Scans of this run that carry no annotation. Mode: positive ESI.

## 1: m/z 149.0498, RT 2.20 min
77.039/2.5
95.048/4.6
105.033/100.0
106.037/4.9
121.968/2.6
123.952/2.9
131.903/3.2

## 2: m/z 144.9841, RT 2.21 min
84.960/6.3
85.040/3.2
97.008/3.3
103.955/2.4
117.075/3.9
121.966/100.0
122.021/8.8
123.964/2.6
127.041/2.7
131.961/18.3
132.964/3.0
138.990/2.2
144.981/39.2

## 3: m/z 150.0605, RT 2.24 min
77.040/3.4
89.059/8.0
95.042/3.8
98.972/3.1
104.008/2.4
105.011/3.3
105.034/100.0
106.036/18.6
107.037/3.3
126.970/2.8
128.915/2.7
146.039/8.8
150.062/40.1

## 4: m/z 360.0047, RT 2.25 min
81.066/2.6
105.034/12.5
106.030/2.6
149.058/5.6
155.179/3.0
163.039/3.8
163.075/100.0
164.079/14.1
232.989/2.6
245.015/2.8
297.999/3.1
315.851/3.4
338.174/3.0
348.727/2.6

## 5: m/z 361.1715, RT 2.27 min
90.977/2.2
105.032/18.7
106.031/5.4
149.060/6.3
163.047/2.6
163.075/100.0
164.076/12.5
165.069/4.1
205.047/2.2
246.954/2.2
257.134/2.6
278.042/3.0
282.082/3.0
317.059/2.2

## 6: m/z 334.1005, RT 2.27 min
105.034/2.6
149.058/100.0
150.064/15.4
151.065/2.1
334.099/6.2

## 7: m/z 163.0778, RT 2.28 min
105.033/67.2
106.038/10.9
116.970/6.5
117.983/5.9
118.075/5.9
136.072/5.7
139.980/7.0
163.074/100.0

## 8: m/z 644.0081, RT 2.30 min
149.059/99.7
150.064/23.3
163.077/10.2
285.984/10.2
315.118/13.7
332.153/15.0
334.089/10.5
337.113/19.1
449.498/11.8
602.021/46.8
641.000/37.6
641.249/12.7
641.502/11.8
644.014/100.0

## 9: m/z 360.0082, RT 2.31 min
105.014/2.2
105.032/11.2
149.057/3.1
162.048/2.0
163.075/100.0
164.078/11.2
165.079/2.2
191.056/2.2
201.079/2.2
254.866/2.1
281.145/2.3
282.083/2.2
290.967/2.6
341.957/2.8

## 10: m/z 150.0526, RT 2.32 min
89.060/6.6
95.051/7.2
96.993/5.3
105.034/100.0
106.039/10.4
121.025/3.4
129.023/8.0
131.080/4.9
133.004/4.2
146.035/4.7

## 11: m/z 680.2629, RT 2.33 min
337.105/53.6
338.106/7.1
339.106/2.4
365.137/100.0
366.142/16.1
367.134/3.1
622.020/2.3

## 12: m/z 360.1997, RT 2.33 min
105.034/19.4
106.042/3.2
144.873/2.7
145.017/2.8
149.054/4.0
163.017/2.9
163.037/3.1
163.074/100.0
164.079/12.2
165.080/3.0
190.961/2.9
301.075/3.1
341.167/3.1
349.075/3.1

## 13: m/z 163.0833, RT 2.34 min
84.959/17.0
105.033/100.0
106.033/25.0
107.071/8.5
119.085/14.4
135.052/9.6

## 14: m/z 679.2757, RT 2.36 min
337.103/46.1
338.106/12.9
365.135/100.0
366.139/23.7
367.147/3.8

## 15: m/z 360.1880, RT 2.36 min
105.034/15.7
106.036/2.3
133.084/2.6
163.074/100.0
164.077/10.9
165.078/5.3
212.916/2.7
225.913/2.3
245.076/3.0
258.110/2.7
264.051/2.7
297.084/2.7
338.670/3.2
351.895/2.3

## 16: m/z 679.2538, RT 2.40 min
337.103/49.3
338.106/12.0
339.109/2.6
365.136/100.0
366.138/17.4
367.138/3.9

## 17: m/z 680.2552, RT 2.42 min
243.099/2.4
337.104/63.7
338.109/14.1
339.107/2.7
365.135/100.0
366.136/21.9
367.141/3.4

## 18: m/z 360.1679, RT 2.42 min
95.050/5.7
105.032/17.2
163.075/100.0
164.076/16.4
165.089/2.9
172.908/3.0
185.951/2.1
205.989/3.0
217.044/2.2
245.235/2.1
276.125/3.5
276.935/2.1
323.200/3.4

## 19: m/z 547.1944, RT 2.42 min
233.079/15.7
237.109/2.1
272.101/2.6
292.064/2.4
337.104/100.0
338.109/29.2
339.106/5.8
353.966/2.9
377.028/2.2
406.678/3.0
407.061/3.0
497.043/2.2
501.173/2.3
501.560/3.5

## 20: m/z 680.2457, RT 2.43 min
337.104/54.0
338.106/15.6
365.136/100.0
366.139/20.9
367.143/4.7

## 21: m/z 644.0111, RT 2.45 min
109.095/6.2
149.060/55.6
266.079/7.0
282.086/6.4
315.123/12.0
334.093/8.6
337.104/15.4
365.140/11.5
518.011/9.4
582.018/6.6
602.023/24.4
641.014/18.8
641.507/8.5
644.010/100.0

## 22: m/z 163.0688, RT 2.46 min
84.959/5.8
89.056/6.7
105.002/9.9
105.033/100.0
113.037/10.9
117.040/8.0
118.068/9.3
123.055/7.4
127.075/8.3
140.031/9.3
143.033/7.4
152.996/6.7
159.963/5.4

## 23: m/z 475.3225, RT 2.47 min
89.054/4.9
105.032/5.8
149.059/3.9
170.950/4.0
226.113/4.6
263.052/4.6
337.210/5.6
392.159/5.1
416.256/4.2
429.107/4.2
453.181/4.2
459.285/33.6
460.292/4.8
475.327/100.0

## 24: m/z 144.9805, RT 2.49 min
103.052/2.6
104.046/4.1
121.966/100.0
122.021/3.9
126.104/3.4
127.046/3.2
127.074/2.2
131.961/4.0
133.040/2.3
144.982/26.4

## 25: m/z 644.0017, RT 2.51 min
149.059/100.0
205.034/9.1
261.067/9.6
311.187/8.3
315.117/13.0
331.161/8.9
333.658/9.9
337.105/10.7
338.119/9.4
365.137/15.6
387.013/9.4
621.992/8.9
641.003/47.9
644.009/85.4

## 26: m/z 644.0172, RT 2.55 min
149.060/100.0
285.054/9.0
316.999/9.0
333.927/9.0
334.057/14.6
334.088/17.2
337.113/16.9
365.131/13.5
439.909/12.1
533.965/9.0
602.021/10.4
638.013/9.3
640.996/22.0
644.013/93.0

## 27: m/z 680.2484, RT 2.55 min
337.104/52.0
338.107/10.6
339.110/2.2
365.088/4.1
365.136/100.0
366.137/24.2

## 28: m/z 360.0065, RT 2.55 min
105.034/22.0
134.974/2.1
149.058/5.5
157.090/2.5
163.074/100.0
164.029/2.7
164.078/17.5
165.078/2.7
190.066/2.2
211.089/2.5
306.019/2.2
311.039/2.5
317.118/2.6
341.236/3.3

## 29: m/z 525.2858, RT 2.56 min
131.002/4.8
149.057/8.3
179.009/5.2
184.076/6.3
237.119/5.3
269.082/6.3
297.935/5.0
313.067/5.2
337.102/15.5
351.668/5.5
443.989/6.7
447.157/5.0
483.330/5.7
525.290/100.0

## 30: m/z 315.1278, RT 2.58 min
105.034/10.4
149.059/100.0
150.062/10.3

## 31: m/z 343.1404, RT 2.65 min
105.032/15.7
163.075/100.0
164.078/20.9

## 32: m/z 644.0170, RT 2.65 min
149.060/100.0
171.089/7.9
181.085/9.0
215.029/10.8
265.142/9.5
315.133/10.0
317.054/10.3
332.157/8.2
337.102/9.7
369.145/8.7
602.020/24.6
622.019/10.5
641.003/32.3
644.015/79.5

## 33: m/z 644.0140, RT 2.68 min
149.059/100.0
248.950/9.8
315.119/10.1
315.141/9.8
334.086/10.3
391.143/9.8
392.961/10.9
393.973/9.8
443.089/9.8
493.122/10.3
602.025/13.5
622.022/10.9
640.990/25.9
644.012/89.4

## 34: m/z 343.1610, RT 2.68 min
86.096/3.5
105.034/27.1
106.037/3.3
123.051/2.2
149.057/6.2
154.138/2.4
163.018/2.2
163.075/100.0
164.078/19.5
286.975/2.1
298.141/3.3
312.891/3.0

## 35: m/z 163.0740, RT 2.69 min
105.035/67.0
135.087/5.7
147.054/5.9
148.057/6.6
149.060/3.9
163.076/100.0

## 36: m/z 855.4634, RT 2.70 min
141.981/11.5
201.130/14.9
233.055/22.3
233.077/63.9
383.091/14.2
462.248/14.2
512.583/12.2
515.106/12.5
526.494/11.8
643.999/17.6
654.039/14.5
811.464/75.7
812.469/32.1
855.459/100.0

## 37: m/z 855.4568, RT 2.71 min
233.073/24.3
270.920/12.1
465.060/12.5
495.554/16.0
544.987/13.1
622.009/13.7
644.018/17.9
664.013/14.1
745.101/12.8
767.487/15.3
811.466/52.7
812.477/23.0
840.300/11.5
855.461/100.0

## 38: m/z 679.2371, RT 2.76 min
337.104/52.1
338.106/11.9
365.135/100.0
366.139/17.9
367.142/2.9

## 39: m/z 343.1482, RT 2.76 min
95.049/2.3
105.033/26.1
163.074/100.0
164.077/14.3
165.080/2.0
333.724/2.0
341.262/3.4

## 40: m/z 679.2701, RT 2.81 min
337.103/57.5
338.111/11.5
365.136/100.0
366.139/21.5
367.143/5.7

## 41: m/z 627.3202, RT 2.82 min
208.973/4.2
245.937/10.9
246.910/4.8
289.936/4.6
329.964/6.4
337.108/5.8
457.991/4.1
542.018/12.0
560.008/5.4
622.043/4.9
623.028/9.5
623.958/5.4
624.033/100.0
625.030/18.8

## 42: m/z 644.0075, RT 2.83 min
149.060/48.3
315.125/15.5
316.128/7.4
332.143/5.6
334.104/8.6
387.957/6.3
389.188/6.4
539.992/5.8
571.244/7.4
622.032/6.4
623.070/6.4
641.003/28.8
641.512/15.7
644.010/100.0

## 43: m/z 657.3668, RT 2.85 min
133.076/4.9
167.045/4.9
327.071/6.7
337.101/12.8
338.089/8.6
338.112/6.0
339.110/23.3
340.119/8.9
392.006/5.3
437.241/6.9
441.043/5.3
622.020/8.4
636.293/5.1
657.367/100.0

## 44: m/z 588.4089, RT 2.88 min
147.052/2.5
177.124/2.7
183.136/2.7
246.920/5.6
282.090/3.0
337.104/3.5
363.299/2.5
394.454/2.7
411.088/3.2
438.656/4.5
558.018/10.9
571.890/2.6
586.049/16.3
588.412/100.0

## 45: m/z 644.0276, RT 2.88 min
149.057/100.0
290.103/28.6
303.144/28.6
315.126/75.9
337.101/29.5
360.866/40.2
391.084/31.3
467.551/30.4
479.987/33.9
483.024/32.2
496.559/30.4
602.021/33.9
641.001/71.5
641.230/32.2

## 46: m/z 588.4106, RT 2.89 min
149.088/3.0
184.070/2.7
208.919/2.4
237.042/2.4
245.932/2.7
337.105/4.3
393.972/3.0
406.213/3.0
417.087/4.3
557.959/3.4
558.017/10.7
559.004/2.8
586.047/19.4
588.411/100.0

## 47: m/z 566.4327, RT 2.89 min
114.095/10.7
197.016/12.7
209.164/17.7
227.173/10.4
228.156/16.3
251.129/15.5
260.082/11.5
285.063/13.5
322.247/15.2
323.244/11.5
337.115/10.7
338.103/10.7
548.414/13.5
566.428/100.0

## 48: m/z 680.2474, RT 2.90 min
337.105/51.4
338.107/4.0
365.136/100.0
366.138/17.5
367.146/3.9

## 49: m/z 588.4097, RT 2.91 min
88.054/7.8
104.976/6.3
112.988/6.1
197.007/7.0
277.082/10.5
337.104/7.0
413.975/5.4
455.987/5.6
535.317/5.8
558.010/38.5
571.318/6.0
585.947/6.1
586.046/36.2
588.409/100.0

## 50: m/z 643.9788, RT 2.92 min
149.059/100.0
174.949/12.1
267.051/12.8
269.908/12.1
270.118/13.2
284.116/16.0
315.060/12.1
328.002/11.7
329.168/13.2
336.143/12.1
337.103/23.8
365.130/24.6
640.995/16.0
641.515/23.1

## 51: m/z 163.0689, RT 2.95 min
84.958/10.7
88.025/10.4
99.046/9.2
105.033/100.0
106.022/8.3
106.038/23.3
119.018/7.1
127.053/8.0
131.050/11.0
139.047/14.7
143.031/6.7
151.065/8.6
152.052/6.4
160.057/8.6

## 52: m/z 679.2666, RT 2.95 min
337.106/50.2
338.108/9.2
339.107/2.4
365.020/2.1
365.135/100.0
365.211/2.1
366.136/25.4
367.144/2.3

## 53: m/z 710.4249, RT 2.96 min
197.014/9.1
239.008/8.1
239.124/7.8
284.000/8.6
336.919/7.5
365.132/100.0
366.135/15.1
425.908/8.1
428.519/9.4
432.077/9.1
443.081/8.9
622.034/9.1
706.310/7.5
710.417/23.4

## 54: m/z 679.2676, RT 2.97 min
337.105/47.2
338.105/9.7
365.136/100.0
366.139/23.2
367.137/2.3
622.038/3.1

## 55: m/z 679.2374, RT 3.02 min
337.105/51.8
338.108/9.6
339.111/4.5
365.136/100.0
366.138/27.0
367.141/4.1

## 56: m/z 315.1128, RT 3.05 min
105.034/10.1
149.060/100.0
150.062/10.2

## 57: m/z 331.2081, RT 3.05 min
105.033/4.1
149.059/100.0
150.063/10.0
331.209/37.1

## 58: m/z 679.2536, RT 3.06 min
337.030/2.6
337.103/45.7
338.109/7.5
365.135/100.0
366.140/23.1

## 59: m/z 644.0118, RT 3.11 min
149.060/52.4
315.120/40.8
332.151/10.6
339.097/8.6
365.140/10.6
425.013/9.6
458.870/8.6
488.108/10.4
595.978/10.6
602.026/13.7
622.030/13.9
641.003/21.5
641.497/13.7
644.007/100.0

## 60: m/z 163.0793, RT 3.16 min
77.039/11.6
91.057/12.9
105.033/100.0
106.034/9.1
127.075/9.5
137.011/7.8
139.979/12.5
140.977/12.5
144.067/19.4
148.059/13.4

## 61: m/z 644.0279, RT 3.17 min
149.058/100.0
150.062/76.8
257.036/39.4
337.106/53.6
418.080/34.3
512.810/38.4
522.974/37.4
578.682/35.3
587.774/32.3
602.018/69.7
603.026/48.5
637.972/42.4
641.007/53.6
641.356/33.3

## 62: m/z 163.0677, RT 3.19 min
98.954/9.7
105.032/100.0
106.028/9.2
117.035/9.7
137.051/6.8
139.992/11.9
140.056/8.9
145.087/8.9
146.061/7.3
149.050/8.4
158.020/7.3
160.068/8.1

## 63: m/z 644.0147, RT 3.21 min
149.061/45.0
150.066/14.1
197.010/11.9
230.106/10.9
315.130/19.3
331.178/15.8
334.088/16.1
337.095/19.9
365.133/10.9
427.150/11.3
513.226/13.5
622.029/17.0
640.993/21.9
644.011/100.0

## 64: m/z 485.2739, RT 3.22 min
105.032/36.3
132.079/100.0
179.009/25.8
185.162/27.4
201.140/41.9
215.021/47.6
257.132/96.8
258.128/27.4
321.002/29.8
369.180/37.1
397.023/28.2
411.070/25.8
411.723/34.7
485.278/57.3

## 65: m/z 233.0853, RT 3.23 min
105.032/62.5
117.004/28.8
149.018/27.9
156.164/30.8
157.075/26.9
160.083/25.0
184.928/25.0
197.009/37.5
199.092/26.9
204.028/36.5
209.064/100.0
215.022/48.0
218.064/26.9
222.037/28.8

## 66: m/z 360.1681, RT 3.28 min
105.035/23.3
106.034/4.9
118.068/7.8
148.034/3.9
149.059/9.7
163.075/100.0
164.079/12.4
185.058/4.0
199.182/3.8
201.115/3.5
211.973/5.0
301.137/4.8
301.722/4.4
348.004/4.0

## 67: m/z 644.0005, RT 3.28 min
135.015/8.7
149.060/67.7
173.011/9.2
215.023/12.8
253.103/10.3
315.119/10.3
332.259/8.5
337.100/12.3
365.146/13.1
463.052/11.8
513.130/8.7
521.996/9.0
602.026/16.9
644.009/100.0

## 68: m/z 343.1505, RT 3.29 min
105.032/24.2
106.043/2.7
129.047/2.4
142.101/2.2
149.055/2.9
160.097/2.3
163.075/100.0
164.052/3.0
164.078/11.3
227.106/2.3
284.026/2.9
285.025/3.8
285.290/2.4
341.259/2.6

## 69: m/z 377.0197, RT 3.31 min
89.065/10.7
105.034/30.8
143.106/7.6
149.060/100.0
151.086/7.6
179.010/8.2
237.112/10.2
291.189/9.0
319.155/7.9
326.106/8.5
341.276/9.6
349.419/7.6
360.214/7.9
362.106/8.2

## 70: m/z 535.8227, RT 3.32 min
80.056/18.2
89.060/24.4
102.068/18.2
133.086/20.1
149.058/37.3
215.015/36.8
283.027/31.1
305.131/22.5
337.107/71.8
338.091/19.1
371.072/20.6
444.541/17.7
487.549/100.0
519.267/19.1

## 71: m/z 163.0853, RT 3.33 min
95.007/6.4
105.033/100.0
106.048/8.1
136.087/8.9
137.046/11.4
148.057/5.3

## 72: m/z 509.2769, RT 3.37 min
86.039/9.8
168.069/8.6
236.978/9.2
251.128/9.8
287.148/9.2
289.007/10.7
310.073/9.2
337.115/19.0
422.028/8.9
468.000/12.7
487.537/10.4
489.313/10.9
490.578/8.9
509.274/100.0

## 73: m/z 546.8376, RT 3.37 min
89.061/4.0
146.027/2.8
163.075/3.6
177.113/4.9
233.079/12.1
240.123/2.9
337.103/100.0
338.051/3.3
338.106/21.0
390.070/2.8
409.097/2.8
513.309/3.9
540.163/4.0
543.706/3.3

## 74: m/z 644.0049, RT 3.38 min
105.033/34.7
149.058/100.0
160.074/36.7
196.031/34.7
365.139/63.3
389.049/54.1
482.154/43.9
485.131/36.7
534.458/35.7
602.032/48.0
633.693/50.0
641.003/88.8
641.342/87.7
642.358/75.5

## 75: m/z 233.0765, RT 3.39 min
95.078/3.9
105.032/6.8
117.054/4.3
163.026/5.0
172.023/4.7
179.001/4.5
185.918/4.3
190.156/3.9
197.121/4.2
209.066/10.3
209.970/4.3
218.067/4.8
223.082/4.7
233.079/100.0

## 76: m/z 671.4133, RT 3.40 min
155.157/8.3
163.076/23.3
175.105/8.6
245.131/12.1
247.086/10.1
279.171/10.5
343.147/17.1
376.222/11.9
451.948/9.4
473.274/100.0
474.283/20.4
622.031/11.9
623.031/40.6
671.413/43.5

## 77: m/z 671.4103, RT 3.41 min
120.082/28.4
126.057/10.4
149.060/18.7
163.071/13.4
195.111/13.7
279.176/23.1
342.187/12.8
376.224/17.6
473.274/100.0
474.209/13.4
474.283/37.5
475.290/15.2
623.037/14.8
671.411/31.3

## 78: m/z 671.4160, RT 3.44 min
121.081/10.3
136.008/7.5
199.150/7.8
217.135/15.0
245.124/9.8
326.248/8.4
376.222/13.5
473.276/100.0
474.199/9.8
474.237/12.1
474.277/22.5
622.031/22.8
623.027/10.9
671.411/84.3

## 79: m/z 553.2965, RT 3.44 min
149.064/5.1
160.995/5.3
207.027/5.5
230.153/6.2
237.107/5.3
337.106/13.3
340.093/5.8
366.145/5.3
403.045/7.5
428.969/5.8
507.119/5.6
529.948/5.3
551.323/8.2
553.301/100.0

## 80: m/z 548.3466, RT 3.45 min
89.058/5.6
175.001/3.9
218.139/4.6
229.153/9.1
233.080/20.8
251.118/4.2
291.183/4.4
305.131/6.6
327.208/4.0
337.105/100.0
338.108/13.7
426.950/4.7
513.311/12.0
548.347/21.6

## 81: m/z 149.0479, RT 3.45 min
88.015/2.8
95.049/8.3
105.034/100.0
106.035/4.5
122.022/3.1
124.963/3.7
132.002/4.9
134.042/3.4
140.021/3.1

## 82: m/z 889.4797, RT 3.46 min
217.137/12.2
229.154/35.7
230.148/11.9
233.129/10.1
245.126/26.7
263.133/14.0
337.100/11.4
383.230/69.6
385.231/10.6
570.183/12.7
622.034/15.9
627.362/11.9
843.993/10.6
889.491/100.0

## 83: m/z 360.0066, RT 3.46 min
97.064/2.2
105.032/10.0
148.007/2.8
163.075/100.0
164.078/15.4
165.085/3.1
184.977/2.4
193.137/3.1
212.913/2.3
307.005/2.5
321.172/2.2
326.107/2.1
342.184/2.5
358.191/2.4

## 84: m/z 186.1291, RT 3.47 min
93.028/13.1
95.020/11.7
103.930/8.9
111.078/9.6
127.076/12.0
127.095/14.4
134.024/11.0
163.084/9.6
163.115/100.0
163.936/15.8
171.054/10.3
181.127/38.1
181.951/15.5
182.130/16.8

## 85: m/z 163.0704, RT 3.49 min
84.958/15.7
105.031/100.0
106.040/18.1
107.062/18.1
116.017/15.1
121.047/16.3
126.099/10.8
137.053/21.1
140.028/9.6
140.064/21.7
142.950/19.3
149.065/16.3
151.059/22.3

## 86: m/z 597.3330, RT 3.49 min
120.075/7.4
146.092/8.6
187.095/7.7
230.117/7.7
231.115/7.9
251.049/7.7
281.139/11.7
327.862/7.7
340.142/8.6
429.104/8.2
434.928/7.7
579.295/9.4
595.511/8.4
597.328/100.0

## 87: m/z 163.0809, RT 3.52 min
95.050/9.9
105.033/100.0
106.038/12.2
109.021/11.3
128.053/18.6
128.097/10.9
135.051/12.7
140.027/11.3
141.958/10.9
149.037/12.2
149.065/29.4
151.036/10.9
151.070/10.4
152.987/12.2

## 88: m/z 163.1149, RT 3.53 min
84.964/16.1
97.994/12.1
105.015/11.2
105.035/100.0
107.017/11.6
128.049/13.8
137.049/12.5
139.987/10.7
142.966/15.2
144.000/12.1
149.069/26.3
149.940/12.5
150.011/11.2
160.072/28.6

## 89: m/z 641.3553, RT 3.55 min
149.060/10.1
221.140/4.7
250.951/4.7
285.073/7.6
301.053/5.1
334.099/9.5
335.994/5.0
350.179/4.7
365.138/9.9
477.096/5.7
531.363/5.1
551.047/4.8
622.034/6.0
641.356/100.0

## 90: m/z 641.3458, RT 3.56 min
102.066/49.2
137.036/81.0
149.058/100.0
290.913/57.1
327.102/63.5
365.137/73.0
385.006/58.7
394.949/50.8
497.110/54.0
587.964/50.8
604.849/57.1
623.210/58.7
638.400/58.7
639.388/54.0

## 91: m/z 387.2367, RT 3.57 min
150.094/3.2
163.077/6.7
191.023/3.2
197.016/3.1
206.037/3.9
246.990/3.7
253.078/3.5
285.064/4.6
355.185/3.1
357.330/3.1
364.103/4.1
369.175/3.3
384.990/3.2
387.234/100.0

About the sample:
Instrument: impact
Run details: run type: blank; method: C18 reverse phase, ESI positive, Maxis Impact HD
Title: Malawi Legume Study
